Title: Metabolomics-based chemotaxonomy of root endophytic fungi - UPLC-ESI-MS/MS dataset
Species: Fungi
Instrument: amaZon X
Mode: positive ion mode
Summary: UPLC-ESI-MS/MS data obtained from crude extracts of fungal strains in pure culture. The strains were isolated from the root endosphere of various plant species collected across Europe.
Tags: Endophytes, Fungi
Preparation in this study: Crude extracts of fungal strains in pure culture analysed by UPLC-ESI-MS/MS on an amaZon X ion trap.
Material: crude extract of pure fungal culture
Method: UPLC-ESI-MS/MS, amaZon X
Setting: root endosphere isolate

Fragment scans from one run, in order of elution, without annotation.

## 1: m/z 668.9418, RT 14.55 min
283.284; 92
284.176; 10
311.310; 100
312.321; 31
325.278; 18
326.375; 17
428.979; 14
523.434; 9
593.443; 57
594.431; 23
595.386; 13
631.332; 18
632.378; 10
633.305; 12
634.380; 9
649.349; 11
650.645; 19
651.469; 20

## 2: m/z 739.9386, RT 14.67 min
233.086; 46
291.235; 62
425.158; 60
456.168; 45
457.390; 100
474.369; 77
482.373; 42
500.359; 63
503.294; 57
523.178; 68
607.330; 39
636.931; 43
647.132; 51
674.474; 59
715.393; 75
716.074; 52
730.436; 41
737.390; 56

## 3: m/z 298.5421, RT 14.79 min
108.959; 36
129.075; 20
148.173; 25
221.084; 13
239.133; 19
241.928; 11
250.900; 9
252.743; 25
253.089; 21
254.000; 19
254.228; 47
263.178; 25
270.272; 6
279.149; 100
279.833; 7
280.150; 20
281.177; 9
289.303; 9

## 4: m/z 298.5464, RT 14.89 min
143.084; 26
147.994; 25
177.178; 65
183.119; 50
186.022; 100
195.084; 30
207.085; 40
211.840; 23
215.199; 60
228.240; 37
242.147; 39
245.214; 30
251.178; 63
252.999; 36
278.240; 31
279.156; 52
281.038; 53
281.276; 87

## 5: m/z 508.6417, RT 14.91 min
283.155; 7
368.407; 8
369.445; 3
491.392; 100
492.375; 27
493.327; 18

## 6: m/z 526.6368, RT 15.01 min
177.133; 4
220.806; 4
221.121; 5
255.116; 7
270.340; 4
312.105; 3
315.052; 3
327.168; 96
328.162; 13
481.393; 3
491.370; 3
508.047; 4
508.356; 22
509.330; 100
509.973; 4
510.325; 29
511.358; 8

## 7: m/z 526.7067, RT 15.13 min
255.202; 3
283.159; 5
327.158; 100
328.149; 13
399.208; 13
415.315; 4
471.360; 5
491.341; 3
508.448; 6
509.348; 88
510.411; 22
511.325; 7

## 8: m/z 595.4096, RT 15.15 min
213.112; 3
255.151; 34
271.128; 14
313.159; 100
314.169; 13
439.130; 3
551.200; 6
576.447; 3
577.256; 4
578.247; 3
579.451; 8

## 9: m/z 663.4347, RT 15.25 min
283.338; 10
405.263; 9
489.402; 13
490.329; 4
495.269; 29
496.305; 16
551.326; 92
552.310; 28
607.328; 100
608.310; 30

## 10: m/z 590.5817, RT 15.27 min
255.238; 7
283.281; 9
291.226; 6
323.327; 98
324.326; 24
389.377; 5
545.232; 3
571.428; 7
571.939; 3
572.180; 6
572.560; 14
573.308; 100
574.285; 26
575.000; 6

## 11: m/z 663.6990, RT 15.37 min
495.289; 28
496.316; 21
497.252; 5
551.317; 87
552.293; 38
553.314; 7
607.336; 100
608.302; 30

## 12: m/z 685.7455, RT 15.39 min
232.865; 8
241.211; 8
242.178; 9
299.209; 7
405.180; 13
416.366; 8
429.146; 6
430.053; 6
441.357; 9
493.393; 9
494.298; 12
515.320; 100
629.366; 9
640.354; 11
667.281; 7
668.285; 22
669.281; 10
672.144; 11

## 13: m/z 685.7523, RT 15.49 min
214.149; 29
340.022; 30
355.068; 37
383.227; 48
389.022; 63
409.147; 21
429.022; 36
429.927; 23
455.459; 42
480.297; 23
515.299; 89
519.240; 26
527.274; 52
539.272; 32
571.465; 25
651.335; 24
668.282; 100
668.525; 24

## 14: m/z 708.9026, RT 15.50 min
551.344; 5
552.286; 5
607.365; 34
608.333; 20
609.375; 4
663.425; 100
664.382; 37
665.352; 5

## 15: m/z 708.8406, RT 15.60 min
551.287; 3
552.331; 4
607.338; 34
608.350; 20
639.462; 4
663.397; 100
663.652; 6
664.356; 36

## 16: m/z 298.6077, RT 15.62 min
100.115; 27
103.085; 14
117.115; 15
129.115; 16
143.051; 11
151.178; 26
179.022; 86
190.928; 32
219.084; 23
221.210; 41
225.240; 60
250.053; 39
252.767; 100
253.041; 17
255.317; 99
261.270; 11
279.116; 69
283.115; 51

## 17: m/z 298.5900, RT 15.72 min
100.116; 57
127.076; 66
133.072; 28
147.126; 40
167.085; 34
191.209; 49
213.022; 56
215.209; 34
236.116; 36
238.772; 100
252.865; 26
254.241; 26
256.240; 36
265.022; 35
269.272; 32
279.222; 83
279.991; 45
281.101; 63

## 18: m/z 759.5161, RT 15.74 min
233.159; 78
291.137; 70
309.230; 65
310.184; 44
349.168; 52
379.147; 41
422.371; 43
445.102; 43
465.330; 42
473.988; 45
480.156; 41
480.380; 67
483.289; 100
599.290; 44
656.472; 42
693.925; 54
715.553; 69
732.408; 68

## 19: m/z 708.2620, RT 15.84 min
233.136; 4
323.256; 23
324.350; 7
551.274; 5
552.308; 7
607.343; 44
608.338; 24
639.412; 11
640.566; 4
663.391; 100
664.382; 26
688.389; 3
688.746; 3
689.295; 20
689.548; 3
690.376; 5

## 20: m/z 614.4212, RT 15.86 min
281.163; 8
295.252; 4
309.220; 27
310.274; 6
327.185; 5
355.050; 7
355.986; 9
357.016; 14
358.029; 14
359.103; 5
371.180; 5
415.213; 100
416.114; 6
595.307; 9
596.119; 9
596.402; 6
597.353; 59
598.393; 16

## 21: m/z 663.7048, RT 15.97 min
495.266; 26
496.264; 18
543.489; 4
551.289; 100
552.285; 37
553.325; 5
607.324; 91
608.367; 27
609.280; 4

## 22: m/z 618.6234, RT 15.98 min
227.222; 3
255.200; 21
269.297; 22
270.235; 7
283.256; 100
284.288; 16
364.210; 3
499.320; 9
575.053; 5
599.358; 7
599.557; 3
600.416; 10
601.028; 3
601.239; 4
601.447; 4

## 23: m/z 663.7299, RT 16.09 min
283.226; 3
297.291; 5
495.258; 24
496.252; 13
497.259; 4
551.292; 91
552.316; 33
553.357; 6
607.350; 100
608.341; 30
650.682; 3

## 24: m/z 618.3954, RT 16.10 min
255.228; 10
257.000; 6
267.200; 9
269.217; 22
281.289; 100
282.282; 26
283.231; 71
284.235; 14
297.153; 7
311.369; 8
499.406; 21
575.040; 10
598.671; 7
599.052; 18
599.359; 32
600.169; 10
600.580; 10
601.366; 13

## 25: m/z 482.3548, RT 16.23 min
177.118; 4
283.148; 61
284.161; 10
296.349; 5
463.357; 11
464.865; 12
465.327; 100
466.345; 30

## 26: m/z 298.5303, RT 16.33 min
158.208; 16
173.110; 6
174.958; 9
177.928; 15
183.055; 32
206.928; 65
227.083; 9
251.208; 10
252.085; 13
253.161; 100
256.241; 30
261.053; 39
279.123; 32
279.273; 23
280.339; 22
281.115; 25
282.021; 15
296.303; 32

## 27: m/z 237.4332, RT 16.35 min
108.043; 8
118.055; 100
149.982; 12
177.032; 6
177.797; 5
195.013; 16

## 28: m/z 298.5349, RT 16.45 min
103.084; 68
111.115; 34
129.084; 37
170.130; 50
175.177; 9
196.116; 38
237.202; 51
241.146; 34
250.803; 82
251.223; 51
252.803; 67
256.178; 30
268.084; 20
268.337; 49
279.274; 100
280.274; 87
283.147; 45
296.335; 28

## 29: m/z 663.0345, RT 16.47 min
192.897; 5
233.163; 12
282.130; 5
290.991; 6
327.898; 5
425.224; 5
428.773; 6
489.435; 7
495.237; 62
496.174; 21
550.922; 6
551.296; 100
552.259; 36
607.313; 97
608.329; 25
650.960; 6
651.750; 6
652.961; 6

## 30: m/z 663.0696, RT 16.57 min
233.070; 4
489.308; 4
495.249; 40
496.267; 16
551.292; 100
552.276; 32
607.334; 84
608.357; 19
627.273; 3
650.922; 7

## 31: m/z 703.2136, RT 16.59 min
299.080; 12
419.159; 19
445.082; 12
503.247; 46
569.402; 38
604.803; 10
616.371; 10
640.987; 17
669.433; 11
683.296; 24
684.320; 44
684.558; 26
685.160; 24
685.410; 37
689.651; 14
691.995; 11
692.414; 17
701.393; 100

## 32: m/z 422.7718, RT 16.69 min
134.094; 15
148.169; 9
239.127; 12
296.204; 5
322.247; 11
336.286; 100
337.274; 25
338.288; 5
350.280; 8
351.232; 8
405.280; 16
407.294; 14

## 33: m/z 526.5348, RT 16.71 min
177.088; 4
271.128; 3
284.227; 3
315.080; 3
315.262; 3
327.165; 100
328.147; 14
508.339; 6
508.700; 4
509.331; 98
509.992; 4
510.341; 28
511.277; 4

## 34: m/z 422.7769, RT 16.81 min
134.132; 13
148.132; 12
239.160; 5
322.289; 11
323.285; 4
336.264; 100
337.312; 32
338.293; 6
350.359; 9
351.263; 7
377.283; 5
405.353; 13
406.301; 5
407.311; 14

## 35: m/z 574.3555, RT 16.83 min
255.225; 20
267.187; 4
269.308; 13
270.300; 3
281.260; 22
283.278; 100
284.250; 23
301.225; 5
373.151; 3
455.380; 3
555.046; 8
555.452; 10
556.360; 16
556.940; 29
557.327; 43
558.178; 5

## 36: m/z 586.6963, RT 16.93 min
474.357; 66
475.295; 30
476.321; 6
530.374; 100
531.339; 29

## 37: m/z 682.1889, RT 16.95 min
233.173; 95
291.186; 68
349.150; 73
357.256; 40
367.248; 44
407.187; 47
447.308; 60
474.180; 48
541.267; 48
558.385; 45
561.327; 42
599.380; 68
617.435; 47
619.427; 41
657.234; 100
663.287; 61
670.246; 81
671.248; 99

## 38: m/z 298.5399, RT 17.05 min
117.053; 28
137.021; 19
145.022; 43
159.116; 20
163.053; 48
177.053; 17
186.209; 68
186.958; 17
195.179; 100
228.960; 18
239.015; 47
243.208; 7
251.017; 56
252.959; 20
268.295; 48
270.339; 83
281.198; 30
282.301; 9

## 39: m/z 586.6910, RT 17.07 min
281.237; 10
283.300; 6
372.162; 3
474.321; 70
475.342; 28
476.319; 7
530.307; 100
531.349; 25
532.403; 7
568.325; 4
569.248; 6

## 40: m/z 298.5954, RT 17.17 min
133.115; 42
139.178; 67
149.990; 24
163.177; 36
175.115; 49
233.147; 25
237.053; 81
238.990; 46
239.216; 36
240.132; 30
241.241; 61
242.177; 25
253.108; 82
254.147; 55
268.334; 45
270.235; 100
279.178; 49
280.960; 56

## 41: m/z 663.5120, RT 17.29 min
495.269; 28
496.244; 18
551.290; 71
552.300; 28
607.348; 100
608.278; 25

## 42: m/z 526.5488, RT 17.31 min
177.157; 7
270.248; 9
283.241; 7
327.176; 86
328.138; 12
455.455; 3
481.391; 4
482.364; 3
490.804; 4
507.446; 3
508.495; 10
508.718; 5
509.325; 100
510.330; 25
511.302; 3

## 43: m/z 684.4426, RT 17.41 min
268.982; 5
284.939; 5
324.922; 3
355.033; 21
356.076; 6
358.967; 8
359.887; 5
393.443; 4
429.033; 100
430.042; 25
431.009; 11
666.585; 12
668.357; 4

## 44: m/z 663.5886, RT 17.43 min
495.248; 34
496.255; 14
497.263; 3
543.420; 5
551.296; 85
552.260; 38
607.325; 100
608.326; 27

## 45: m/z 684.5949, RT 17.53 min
268.940; 6
285.015; 4
324.945; 3
355.054; 19
356.052; 6
358.937; 7
374.888; 6
429.044; 100
430.027; 36
431.032; 9
666.642; 21
667.703; 7

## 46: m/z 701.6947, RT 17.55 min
233.142; 100
239.233; 46
291.014; 44
316.214; 42
349.167; 44
408.207; 40
415.926; 38
425.255; 82
429.279; 40
445.226; 59
459.238; 41
503.252; 43
539.796; 37
627.210; 38
682.477; 49
683.371; 51
685.657; 45
689.139; 55

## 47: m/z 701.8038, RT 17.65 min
233.079; 71
309.276; 82
349.090; 48
379.897; 41
425.776; 39
503.217; 100
531.661; 35
561.380; 36
588.457; 35
614.351; 41
664.836; 37
672.334; 39
674.274; 49
676.299; 34
676.681; 49
682.409; 52
683.430; 77
684.431; 34

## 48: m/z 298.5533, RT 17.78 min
111.097; 40
133.041; 46
170.144; 52
187.022; 61
193.241; 46
195.084; 42
239.076; 75
241.067; 88
250.912; 58
252.766; 84
253.218; 47
254.053; 38
255.070; 77
275.799; 45
276.028; 41
279.181; 100
279.959; 78
280.759; 83

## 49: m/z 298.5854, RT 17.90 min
149.084; 92
150.178; 56
183.928; 66
193.022; 43
195.178; 71
229.834; 35
238.122; 85
241.259; 35
252.819; 59
253.150; 49
264.022; 42
277.240; 39
278.199; 39
279.329; 78
281.052; 100
283.983; 36
290.187; 38
293.960; 40

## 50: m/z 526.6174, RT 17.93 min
177.152; 8
221.122; 5
283.262; 7
315.200; 5
327.161; 74
328.182; 9
386.816; 9
452.147; 5
485.385; 7
504.238; 6
506.833; 4
507.123; 4
507.779; 4
508.262; 6
508.604; 10
509.314; 100
510.337; 29
511.333; 8

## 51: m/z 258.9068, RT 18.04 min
108.014; 5
157.910; 6
158.106; 7
173.962; 100
201.053; 7
215.859; 6
216.991; 6
230.078; 12
233.859; 25
235.800; 27
238.103; 6
239.143; 7
240.023; 10
240.195; 6
241.009; 6
241.877; 6
243.758; 5
251.026; 5

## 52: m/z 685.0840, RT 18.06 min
282.262; 3
355.030; 5
429.049; 16
429.999; 4
648.681; 9
649.537; 4
666.636; 100
667.626; 48
668.347; 10
668.662; 8
669.371; 3

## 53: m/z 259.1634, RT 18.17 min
147.072; 6
158.056; 6
173.977; 100
186.990; 6
203.156; 7
211.055; 6
213.037; 6
215.923; 5
216.842; 6
230.163; 19
233.860; 21
235.847; 30
239.129; 13
239.801; 12
240.142; 32
241.072; 12
243.786; 7
247.178; 5

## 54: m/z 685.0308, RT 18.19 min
429.036; 14
430.034; 4
431.049; 3
648.688; 10
649.626; 5
666.667; 100
667.624; 43
668.231; 10
668.437; 4
668.655; 9

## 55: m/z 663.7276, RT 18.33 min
495.237; 30
496.286; 25
497.209; 6
499.337; 5
523.435; 5
543.357; 100
544.342; 22
544.476; 5
549.275; 8
551.308; 96
552.292; 35
563.690; 6
564.660; 6
607.321; 100
608.299; 20
616.614; 7
619.027; 5
647.368; 6

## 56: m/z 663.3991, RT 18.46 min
336.100; 4
495.226; 42
496.211; 19
523.375; 8
543.359; 75
544.377; 14
549.232; 11
550.800; 6
551.272; 74
551.506; 8
552.307; 23
590.447; 9
607.323; 100
608.306; 18
615.641; 6
616.265; 6
617.510; 8
622.078; 5

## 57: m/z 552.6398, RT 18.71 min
359.864; 13
361.871; 100
362.916; 16
473.700; 12
490.439; 11
491.418; 13
491.710; 11
492.074; 27
492.664; 18
493.081; 9
494.585; 12
495.322; 17
496.308; 10
497.163; 10
507.236; 10
521.174; 15
523.031; 15
523.431; 18

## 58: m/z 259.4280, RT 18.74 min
171.022; 10
173.978; 100
187.243; 10
195.991; 10
201.026; 15
213.089; 26
217.988; 9
230.848; 17
231.990; 14
235.828; 94
236.278; 10
236.772; 35
239.120; 11
239.849; 24
240.095; 29
241.050; 11
248.857; 9
249.956; 13

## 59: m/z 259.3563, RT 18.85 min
103.134; 7
129.075; 9
173.035; 10
173.955; 100
185.147; 9
199.903; 8
200.176; 7
212.893; 9
227.178; 6
230.974; 10
231.278; 7
234.884; 7
235.811; 79
239.972; 25
241.938; 28
244.974; 6
250.959; 7
255.097; 6

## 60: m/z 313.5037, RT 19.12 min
109.118; 29
133.145; 11
183.066; 16
197.116; 19
203.045; 14
217.175; 12
225.097; 14
227.119; 48
228.196; 20
229.136; 12
231.125; 13
243.053; 11
253.134; 33
257.108; 37
267.157; 100
268.182; 31
295.173; 62
296.136; 19

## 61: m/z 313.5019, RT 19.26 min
109.124; 54
145.071; 19
149.141; 22
174.022; 22
205.053; 19
211.053; 24
227.158; 43
239.210; 37
257.151; 69
267.163; 100
268.217; 39
277.171; 19
291.303; 21
291.714; 18
295.204; 24
296.080; 18
296.339; 24
297.235; 30

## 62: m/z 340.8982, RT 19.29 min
122.935; 16
167.115; 15
171.147; 34
175.928; 24
185.990; 29
247.185; 100
265.234; 26
266.133; 24
282.973; 36
285.314; 13
296.246; 20
316.991; 17
321.210; 19
322.178; 79
324.209; 27
329.210; 25
338.055; 21
339.305; 36

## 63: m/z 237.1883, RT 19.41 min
117.126; 4
118.046; 100
150.007; 13
175.061; 4
177.074; 8
177.987; 8
195.044; 16
203.065; 4
207.250; 3
219.059; 10

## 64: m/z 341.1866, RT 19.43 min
103.022; 42
123.080; 84
157.138; 42
167.147; 31
181.116; 65
247.251; 44
257.272; 46
265.198; 44
267.085; 30
285.093; 40
285.288; 40
296.087; 39
310.085; 35
314.084; 30
324.161; 43
332.241; 49
338.064; 100
339.181; 33
